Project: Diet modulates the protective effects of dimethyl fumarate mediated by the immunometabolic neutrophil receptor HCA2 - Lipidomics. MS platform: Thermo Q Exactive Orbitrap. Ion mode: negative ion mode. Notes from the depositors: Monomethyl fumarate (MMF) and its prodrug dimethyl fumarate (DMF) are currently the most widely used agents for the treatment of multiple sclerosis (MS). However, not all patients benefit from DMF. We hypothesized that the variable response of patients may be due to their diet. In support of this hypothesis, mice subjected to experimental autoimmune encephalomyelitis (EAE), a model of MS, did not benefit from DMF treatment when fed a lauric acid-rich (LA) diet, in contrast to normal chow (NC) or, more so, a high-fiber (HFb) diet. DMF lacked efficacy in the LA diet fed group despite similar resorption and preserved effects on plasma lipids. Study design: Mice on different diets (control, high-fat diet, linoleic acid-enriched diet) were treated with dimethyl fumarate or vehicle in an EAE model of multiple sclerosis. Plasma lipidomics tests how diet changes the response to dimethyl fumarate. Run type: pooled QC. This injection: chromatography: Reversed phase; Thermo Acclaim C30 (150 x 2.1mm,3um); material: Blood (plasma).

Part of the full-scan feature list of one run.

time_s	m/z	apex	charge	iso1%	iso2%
392	577.4514	7.8e4	-	-	-
392	914.3909	7.0e4	-	-	-
392	659.4300	6.0e4	-	-	-
392	876.4820	5.5e4	-	-	-
392	1050.3655	4.7e4	-	-	-
392	944.4689	4.4e4	-	-	-
392	564.9372	4.3e4	-	-	-
392	660.4328	4.2e4	-	-	-
392	632.4106	3.7e4	-	-	-
392	479.4110	3.6e4	-	-	-
392	749.5463	3.5e4	-	-	-
394	857.5186	9.1e4	1	54	-
394	636.4621	4.0e4	-	-	-
394	845.5754	3.8e4	-	-	-
396	612.4679	4.1e4	-	-	-
397	872.5468	1.3e5	1	65	28
397	636.2745	6.8e4	-	-	-
399	805.4890	1.6e5	1	45	12
399	793.5045	1.4e5	1	55	18
399	688.5383	1.3e5	1	52	-
399	638.4416	1.2e5	1	37	-
399	474.3627	1.1e5	1	26	-
399	734.5442	1.0e5	1	39	-
399	905.5213	8.8e4	1	60	-
399	897.5221	4.5e4	1	42	-
400	761.5466	3.3e5	1	45	11
400	701.5250	1.2e5	1	50	-
400	1470.8118	1.0e5	1	91	38
400	578.4202	8.6e4	1	30	-
400	829.5345	5.6e4	1	60	-
400	867.5203	5.2e4	-	-	-
402	520.3778	7.0e4	1	27	-
402	1532.8344	6.2e4	-	-	-
402	686.4659	5.7e4	-	-	-
402	472.8338	3.9e4	-	-	-
403	550.4248	5.6e4	1	37	-
403	610.4462	5.1e4	1	39	-
405	1305.7551	2.4e5	1	64	30
405	1259.7476	1.0e5	1	66	24
405	600.4674	7.7e4	1	38	-
405	1373.7418	6.9e4	1	64	-
405	394.8907	4.7e4	-	-	-
405	1441.7299	4.3e4	1	68	-
405	846.5301	3.9e4	1	55	-
406	922.5621	1.7e5	1	57	21
406	772.5144	1.3e5	-	-	-
406	901.5462	7.7e4	-	-	-
406	1444.7993	5.1e4	1	100	75
408	529.4267	8.7e4	1	45	-
408	1321.6941	5.8e4	-	-	-
408	988.4561	4.4e4	1	58	-
410	830.4992	4.4e5	1	76	27
410	730.5101	1.1e5	1	42	-
410	852.4811	9.4e4	1	50	-
410	920.4687	7.8e4	1	50	-
410	687.4699	6.7e4	1	38	-
412	769.5027	1.3e5	1	51	-
412	611.4090	8.0e4	-	-	-
412	773.5174	6.7e4	-	-	-
412	846.5876	6.4e4	1	83	-
412	1183.6940	5.1e4	1	68	-
412	796.5261	4.7e4	-	-	-
414	621.4376	5.1e5	1	37	9
414	522.3927	1.1e5	-	-	-
414	817.5411	9.6e4	-	-	-
414	815.6289	7.9e4	1	40	-
414	791.5695	6.6e4	-	-	-
414	665.4634	6.1e4	-	-	-
414	937.5130	5.6e4	-	-	-
414	586.4509	5.1e4	-	-	-
414	884.5366	5.1e4	-	-	-
414	780.5466	4.4e4	-	-	-
414	712.4937	3.5e4	-	-	-
415	923.4974	5.7e5	1	55	-
415	991.4846	4.4e5	1	49	16
415	1059.4718	3.4e5	1	46	17
415	446.3763	3.0e5	1	31	-
415	1127.4589	2.4e5	1	51	24
415	1195.4465	1.7e5	-	-	-
415	732.5260	1.3e5	1	41	-
415	843.5188	1.1e5	1	62	-
415	1532.8304	1.1e5	1	73	-
415	1263.4338	1.0e5	-	-	-
415	818.4987	9.6e4	1	45	-
415	1001.4422	9.4e4	-	-	-
415	940.4850	7.6e4	-	-	-
415	1331.4195	7.5e4	-	-	-
415	1005.5008	7.5e4	-	-	-
415	1008.4740	7.4e4	-	-	-
415	868.5126	7.4e4	-	-	-
415	1073.4870	7.1e4	-	-	-
415	845.4807	7.0e4	1	49	-
415	1598.0355	7.0e4	-	-	-
415	801.5382	5.8e4	-	-	-
415	660.4602	5.5e4	-	-	-
415	1049.4426	5.4e4	-	-	-
415	1137.4184	5.4e4	-	-	-
415	1399.4057	5.3e4	-	-	-
415	1162.4612	4.9e4	-	-	-
418	604.4615	3.1e5	1	36	-
